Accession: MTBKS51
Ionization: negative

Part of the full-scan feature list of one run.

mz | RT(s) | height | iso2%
484.696 | 1077 | 1.5e1 | -
324.770 | 1077 | 2.9e1 | -
605.659 | 1077 | 2.7e1 | -
138.908 | 1077 | 2.4e1 | -
722.581 | 1077 | 2.3e1 | -
101.938 | 1077 | 1.8e1 | -
601.687 | 1077 | 1.7e1 | -
352.760 | 1077 | 1.6e1 | -
129.937 | 1077 | 1.5e1 | -
208.841 | 1078 | 3.1e1 | -
117.932 | 1078 | 2.9e1 | -
182.899 | 1078 | 2.6e1 | -
421.789 | 1078 | 2.6e1 | -
129.882 | 1078 | 2.4e1 | -
157.934 | 1078 | 1.7e1 | -
414.756 | 1078 | 3.2e1 | -
508.722 | 1078 | 2.9e1 | -
134.874 | 1078 | 2.9e1 | -
683.648 | 1078 | 2.2e1 | -
659.638 | 1078 | 1.5e1 | -
508.714 | 1079 | 2.7e1 | -
675.627 | 1079 | 2.3e1 | -
347.792 | 1079 | 1.9e1 | -
215.869 | 1079 | 1.6e1 | -
812.534 | 1079 | 1.3e1 | -
334.795 | 1079 | 4.0e1 | -
379.784 | 1080 | 3.7e1 | -
685.624 | 1080 | 3.1e1 | -
103.920 | 1080 | 2.9e1 | -
718.623 | 1080 | 2.4e1 | -
335.793 | 1080 | 2.2e1 | -
118.940 | 1080 | 1.7e1 | -
535.701 | 1080 | 1.7e1 | -
667.653 | 1080 | 1.2e1 | -
859.519 | 1080 | 1.1e1 | -
480.730 | 1080 | 3.1e1 | -
683.624 | 1080 | 2.5e1 | -
261.867 | 1080 | 2.4e1 | -
554.708 | 1080 | 2.2e1 | -
817.557 | 1080 | 1.7e1 | -
534.720 | 1080 | 1.5e1 | -
492.716 | 1081 | 2.5e1 | -
138.903 | 1081 | 1.8e1 | -
406.731 | 1081 | 1.3e1 | -
134.987 | 1081 | 9.1e0 | -
264.864 | 1081 | 2.2e1 | -
455.772 | 1081 | 1.8e1 | -
720.584 | 1081 | 1.6e1 | -
290.799 | 1082 | 1.9e1 | -
825.512 | 1082 | 1.7e1 | -
478.740 | 1082 | 1.3e1 | -
493.723 | 1082 | 1.8e1 | -
843.543 | 1082 | 1.3e1 | -
700.622 | 1082 | 1.1e1 | -
207.930 | 1082 | 1.0e1 | -
137.906 | 1082 | 1.0e1 | -
253.837 | 1083 | 3.8e1 | -
687.640 | 1083 | 3.4e1 | -
319.797 | 1083 | 1.9e1 | -
254.835 | 1083 | 1.3e1 | -
408.786 | 1083 | 3.5e1 | -
362.790 | 1083 | 2.2e1 | -
716.636 | 1084 | 3.5e1 | -
116.930 | 1084 | 3.0e1 | -
623.651 | 1084 | 1.5e1 | -
771.584 | 1084 | 1.5e1 | -
459.729 | 1084 | 1.4e1 | -
346.796 | 1084 | 1.4e1 | -
101.941 | 1085 | 2.0e1 | -
775.556 | 1085 | 1.3e1 | -
331.794 | 1085 | 1.2e1 | -
436.734 | 1085 | 9.7e0 | -
731.606 | 1085 | 1.3e1 | -
744.586 | 1085 | 1.2e1 | -
145.878 | 1085 | 8.1e0 | -
421.792 | 1086 | 1.2e1 | -
331.782 | 1086 | 9.1e0 | -
606.653 | 1086 | 9.1e0 | -
134.987 | 1086 | 7.1e0 | -
615.706 | 1087 | 2.6e1 | -
375.790 | 1087 | 1.1e1 | -
568.713 | 1087 | 2.3e1 | -
129.880 | 1087 | 2.3e1 | -
206.969 | 1087 | 1.5e1 | -
182.901 | 1087 | 1.3e1 | -
576.665 | 1087 | 1.1e1 | -
291.801 | 1088 | 1.0e1 | -
183.013 | 1088 | 1.0e1 | -
105.938 | 1088 | 1.0e1 | -
697.553 | 1088 | 8.1e0 | -
369.742 | 1088 | 7.1e0 | -
152.897 | 1089 | 2.4e1 | -
278.855 | 1089 | 7.7e0 | -
404.776 | 1089 | 6.1e0 | -
792.547 | 1089 | 4.1e0 | -
190.873 | 1089 | 1.3e1 | -
673.649 | 1089 | 1.3e1 | -
130.888 | 1089 | 1.1e1 | -
583.677 | 1089 | 1.0e1 | -
118.939 | 1089 | 5.7e0 | -
909.520 | 1089 | 5.1e0 | -
303.867 | 1090 | 7.6e0 | -
352.858 | 1090 | 3.6e1 | -
455.777 | 1090 | 1.1e1 | -
335.800 | 1091 | 1.5e1 | -
150.915 | 1091 | 7.4e0 | -
772.606 | 1091 | 4.1e0 | -
116.924 | 1092 | 1.7e1 | -
328.741 | 1092 | 4.1e0 | -
570.711 | 1092 | 3.5e1 | -
129.883 | 1093 | 1.2e1 | -
629.642 | 1093 | 7.1e0 | -
103.920 | 1093 | 2.5e1 | -
157.931 | 1093 | 4.1e0 | -
264.868 | 1094 | 1.2e1 | -
379.785 | 1094 | 1.6e1 | -
162.986 | 1094 | 1.3e1 | -
186.872 | 1095 | 1.3e1 | -
206.975 | 1095 | 1.2e1 | -
136.906 | 1095 | 1.0e1 | -
540.690 | 1095 | 6.1e0 | -
492.746 | 1095 | 5.2e0 | -
625.632 | 1095 | 4.6e0 | -
134.866 | 1095 | 7.1e0 | -
294.827 | 1096 | 8.1e0 | -
296.825 | 1096 | 6.1e0 | -
677.641 | 1096 | 5.1e0 | -
436.724 | 1096 | 6.2e0 | -
156.891 | 1096 | 5.1e0 | -
152.892 | 1097 | 1.8e1 | -
525.703 | 1097 | 1.3e1 | -
105.934 | 1097 | 9.1e0 | -
395.784 | 1097 | 7.1e0 | -
391.791 | 1097 | 6.1e0 | -
174.882 | 1097 | 2.5e1 | -
183.016 | 1097 | 1.5e1 | -
116.927 | 1098 | 1.1e1 | -
521.721 | 1098 | 6.1e0 | -
101.948 | 1098 | 4.6e0 | -
535.739 | 1098 | 4.4e0 | -
571.699 | 1098 | 7.1e0 | -
527.724 | 1098 | 6.1e0 | -
234.906 | 1098 | 5.1e0 | -
162.893 | 1099 | 1.1e1 | -
408.790 | 1099 | 1.1e1 | -
183.011 | 1100 | 1.4e1 | -
379.794 | 1100 | 1.4e1 | -
434.786 | 1100 | 6.1e0 | -
103.920 | 1100 | 1.7e1 | -
132.868 | 1100 | 4.1e0 | -
182.900 | 1100 | 4.1e0 | -
554.718 | 1101 | 7.1e0 | -
576.692 | 1101 | 6.1e0 | -
541.707 | 1101 | 1.4e1 | -
160.892 | 1101 | 1.1e1 | -
423.770 | 1101 | 7.1e0 | -
114.947 | 1101 | 5.1e0 | -
769.562 | 1101 | 2.0e0 | -
178.977 | 1102 | 1.1e1 | -
180.898 | 1102 | 7.7e0 | -
345.857 | 1102 | 3.0e0 | -
467.782 | 1102 | 1.0e1 | -
308.852 | 1102 | 8.1e0 | -
118.992 | 1102 | 5.8e0 | -
388.788 | 1103 | 6.1e0 | -
269.824 | 1103 | 5.1e0 | -
650.661 | 1103 | 3.0e0 | -
104.931 | 1103 | 3.0e0 | -
217.862 | 1103 | 3.6e1 | -
354.838 | 1103 | 3.2e0 | -
469.771 | 1104 | 1.2e1 | -
190.867 | 1104 | 1.0e1 | -
159.893 | 1104 | 8.2e0 | -
566.704 | 1104 | 4.1e0 | -
218.864 | 1104 | 2.4e1 | -
134.987 | 1104 | 9.1e0 | -
134.870 | 1105 | 7.1e0 | -
475.799 | 1105 | 3.5e0 | -
206.974 | 1105 | 1.7e1 | -
129.885 | 1105 | 9.9e0 | -
143.933 | 1105 | 3.0e0 | -
476.810 | 1105 | 2.0e0 | -
116.927 | 1106 | 1.6e1 | -
146.887 | 1106 | 9.1e0 | -
436.746 | 1106 | 4.1e0 | -
416.777 | 1106 | 4.1e0 | -
624.643 | 1106 | 3.0e0 | -
183.016 | 1106 | 1.5e1 | -
424.790 | 1106 | 1.2e1 | -
459.737 | 1106 | 7.0e0 | -
229.014 | 1106 | 6.1e0 | -
582.699 | 1106 | 4.1e0 | -
403.755 | 1107 | 3.0e0 | -
146.940 | 1107 | 3.6e1 | -
340.846 | 1107 | 4.1e0 | -
364.790 | 1108 | 7.1e0 | -
672.619 | 1108 | 4.6e0 | -
336.859 | 1108 | 1.6e1 | -
162.891 | 1108 | 1.1e1 | -
100.932 | 1108 | 7.1e0 | -
208.839 | 1108 | 3.0e0 | -
639.684 | 1109 | 3.0e0 | -
380.803 | 1110 | 4.1e0 | -
183.021 | 1110 | 1.4e1 | -
761.599 | 1110 | 3.0e0 | -
322.849 | 1110 | 2.0e0 | -
262.862 | 1111 | 2.0e1 | -
116.925 | 1111 | 1.3e1 | -
469.768 | 1111 | 1.0e1 | -
573.628 | 1111 | 5.1e0 | -
452.757 | 1111 | 2.0e0 | -
331.808 | 1111 | 4.1e0 | -
263.864 | 1112 | 2.4e1 | -
104.926 | 1112 | 8.4e0 | -
117.929 | 1112 | 5.1e0 | -
103.919 | 1112 | 1.8e1 | -
134.992 | 1112 | 1.2e1 | -
105.935 | 1112 | 7.1e0 | -
174.877 | 1113 | 1.6e1 | -
118.995 | 1113 | 8.7e0 | -
161.894 | 1113 | 6.6e0 | -
396.750 | 1113 | 6.1e0 | -
186.874 | 1113 | 4.1e0 | -
523.726 | 1113 | 4.1e0 | -
175.873 | 1113 | 3.8e0 | -
609.624 | 1113 | 3.0e0 | -
134.870 | 1114 | 7.1e0 | -
706.572 | 1114 | 2.0e0 | -
485.784 | 1114 | 2.0e0 | -
100.956 | 1114 | 6.1e0 | -
190.930 | 1115 | 3.6e1 | -
145.929 | 1115 | 1.4e1 | -
115.922 | 1115 | 8.1e0 | -
180.898 | 1115 | 6.1e0 | -
716.642 | 1115 | 4.1e0 | -
196.887 | 1115 | 4.1e0 | -
260.858 | 1115 | 3.3e0 | -
130.887 | 1116 | 5.1e0 | -
440.757 | 1116 | 4.1e0 | -
323.917 | 1116 | 2.0e0 | -
190.925 | 1116 | 3.3e1 | -
217.854 | 1116 | 2.1e1 | -
206.972 | 1116 | 1.4e1 | -
214.822 | 1117 | 4.1e0 | -
152.897 | 1117 | 1.3e1 | -
146.894 | 1117 | 4.5e0 | -
318.791 | 1117 | 2.0e0 | -
335.801 | 1118 | 5.1e0 | -
362.809 | 1118 | 2.1e0 | -
667.647 | 1118 | 2.0e0 | -
105.930 | 1118 | 5.2e0 | -
566.713 | 1118 | 3.0e0 | -
103.922 | 1119 | 1.5e1 | -
100.933 | 1119 | 4.1e0 | -
156.887 | 1119 | 8.1e0 | -
389.817 | 1119 | 3.0e0 | -
178.980 | 1120 | 1.4e1 | -
339.834 | 1120 | 4.1e0 | -
261.875 | 1120 | 4.1e0 | -
103.948 | 1120 | 4.1e0 | -
229.023 | 1120 | 4.1e0 | -
251.823 | 1120 | 2.0e0 | -
118.992 | 1121 | 1.2e1 | -
616.719 | 1121 | 2.0e0 | -
701.593 | 1121 | 2.0e0 | -
672.623 | 1121 | 2.0e0 | -
152.892 | 1122 | 1.0e1 | -
180.898 | 1122 | 6.1e0 | -
210.950 | 1122 | 4.1e0 | -
218.867 | 1122 | 1.9e1 | -
136.910 | 1122 | 8.1e0 | -
262.855 | 1123 | 1.7e1 | -
160.895 | 1123 | 1.5e1 | -
172.878 | 1123 | 3.8e0 | -
178.848 | 1123 | 5.1e0 | -
130.890 | 1123 | 3.0e0 | -
518.731 | 1123 | 2.0e0 | -
171.883 | 1124 | 5.2e0 | -
229.017 | 1124 | 5.1e0 | -
216.887 | 1124 | 3.0e0 | -
103.922 | 1124 | 1.5e1 | -
128.931 | 1124 | 4.1e0 | -
116.929 | 1125 | 1.4e1 | -
118.996 | 1125 | 5.2e0 | -
188.944 | 1125 | 4.1e0 | -
152.898 | 1126 | 1.0e1 | -
388.808 | 1126 | 5.1e0 | -
148.898 | 1126 | 4.1e0 | -
190.930 | 1127 | 2.9e1 | -
161.893 | 1127 | 9.1e0 | -
162.928 | 1127 | 4.2e0 | -
165.905 | 1127 | 4.1e0 | -
262.860 | 1127 | 1.6e1 | -
338.858 | 1127 | 6.1e0 | -
132.868 | 1128 | 4.1e0 | -
454.797 | 1128 | 3.0e0 | -
264.867 | 1128 | 5.1e0 | -
572.670 | 1128 | 3.0e0 | -
183.015 | 1130 | 1.6e1 | -
217.860 | 1130 | 2.7e1 | -
136.903 | 1130 | 2.0e0 | -
160.896 | 1131 | 1.0e1 | -
115.922 | 1131 | 5.1e0 | -
218.868 | 1132 | 9.1e0 | -
136.866 | 1132 | 3.0e0 | -
134.988 | 1132 | 1.5e1 | -
145.926 | 1132 | 8.1e0 | -
290.799 | 1132 | 3.0e0 | -
196.873 | 1132 | 2.0e0 | -
105.934 | 1133 | 9.1e0 | -
190.925 | 1134 | 2.8e1 | -
146.937 | 1135 | 3.0e1 | -
206.970 | 1135 | 2.1e1 | -
210.953 | 1135 | 7.1e0 | -
162.902 | 1135 | 1.0e1 | -
164.894 | 1135 | 5.1e0 | -
129.884 | 1136 | 6.0e0 | -
103.919 | 1136 | 1.2e1 | -
336.866 | 1136 | 1.0e1 | -
270.875 | 1136 | 3.0e0 | -
118.996 | 1137 | 8.9e0 | -
101.943 | 1137 | 5.1e0 | -
217.863 | 1137 | 1.8e1 | -
151.925 | 1137 | 4.1e0 | -
150.911 | 1138 | 5.1e0 | -
541.715 | 1138 | 2.0e0 | -
162.981 | 1139 | 1.4e1 | -
165.898 | 1139 | 4.1e0 | -
128.931 | 1139 | 2.0e0 | -
229.020 | 1140 | 5.1e0 | -
219.875 | 1141 | 3.0e0 | -
132.905 | 1141 | 3.0e0 | -
103.947 | 1141 | 2.0e0 | -
190.927 | 1141 | 2.4e1 | -
145.934 | 1141 | 1.3e1 | -
567.727 | 1142 | 3.0e0 | -
118.939 | 1142 | 3.0e0 | -
295.836 | 1142 | 3.0e0 | -
340.852 | 1142 | 3.0e0 | -
105.938 | 1142 | 8.1e0 | -
264.831 | 1142 | 2.0e0 | -
173.872 | 1143 | 1.9e1 | -
183.010 | 1143 | 1.4e1 | -
174.880 | 1143 | 1.1e1 | -
218.867 | 1143 | 1.1e1 | -
190.882 | 1143 | 5.1e0 | -
176.851 | 1143 | 4.1e0 | -
178.984 | 1143 | 8.7e0 | -
118.939 | 1143 | 3.0e0 | -
160.895 | 1144 | 1.1e1 | -
100.935 | 1144 | 5.1e0 | -
132.867 | 1144 | 5.1e0 | -
117.932 | 1144 | 8.1e0 | -
143.899 | 1144 | 4.1e0 | -
139.012 | 1144 | 3.0e0 | -
129.884 | 1144 | 3.0e0 | -
195.911 | 1145 | 4.1e0 | -
164.892 | 1146 | 5.6e0 | -
145.937 | 1146 | 1.1e1 | -
161.893 | 1147 | 6.1e0 | -
128.931 | 1147 | 3.0e0 | -
162.986 | 1148 | 1.5e1 | -
117.938 | 1149 | 5.2e0 | -
235.929 | 1149 | 4.2e0 | -
206.973 | 1149 | 1.8e1 | -
322.844 | 1149 | 3.0e0 | -
146.938 | 1150 | 1.7e1 | -
116.929 | 1150 | 1.9e1 | -
144.899 | 1150 | 3.0e0 | -
210.954 | 1152 | 6.1e0 | -
156.898 | 1152 | 5.1e0 | -
221.843 | 1152 | 2.0e0 | -
217.866 | 1152 | 1.2e1 | -
101.936 | 1152 | 6.1e0 | -
165.903 | 1152 | 3.0e0 | -
183.014 | 1153 | 1.7e1 | -
452.776 | 1153 | 2.0e0 | -
156.893 | 1154 | 6.1e0 | -
178.845 | 1154 | 3.0e0 | -
134.863 | 1154 | 4.1e0 | -
172.859 | 1154 | 4.1e0 | -
134.988 | 1155 | 1.3e1 | -
136.920 | 1155 | 3.0e0 | -
145.931 | 1155 | 1.3e1 | -
105.936 | 1156 | 7.1e0 | -
295.838 | 1156 | 4.1e0 | -
115.912 | 1157 | 2.0e0 | -
190.926 | 1158 | 2.5e1 | -
132.870 | 1158 | 4.1e0 | -
162.983 | 1159 | 1.7e1 | -
112.983 | 1159 | 3.0e0 | -
183.019 | 1160 | 1.3e1 | -
101.940 | 1160 | 6.1e0 | -
105.940 | 1161 | 5.1e0 | -
101.946 | 1161 | 3.0e0 | -
136.921 | 1161 | 3.0e0 | -
178.979 | 1161 | 1.4e1 | -
103.918 | 1162 | 1.2e1 | -
206.972 | 1162 | 2.0e1 | -
118.993 | 1163 | 1.2e1 | -
145.932 | 1163 | 8.6e0 | -
182.881 | 1163 | 4.1e0 | -
387.784 | 1163 | 3.0e0 | -
180.972 | 1163 | 3.0e0 | -
150.916 | 1163 | 6.3e0 | -
164.895 | 1164 | 5.7e0 | -
172.873 | 1164 | 4.1e0 | -
190.925 | 1165 | 1.5e1 | -
103.922 | 1165 | 1.3e1 | -
183.014 | 1166 | 1.2e1 | -
185.879 | 1166 | 2.0e0 | -
206.976 | 1166 | 2.2e1 | -
344.861 | 1167 | 7.1e0 | -
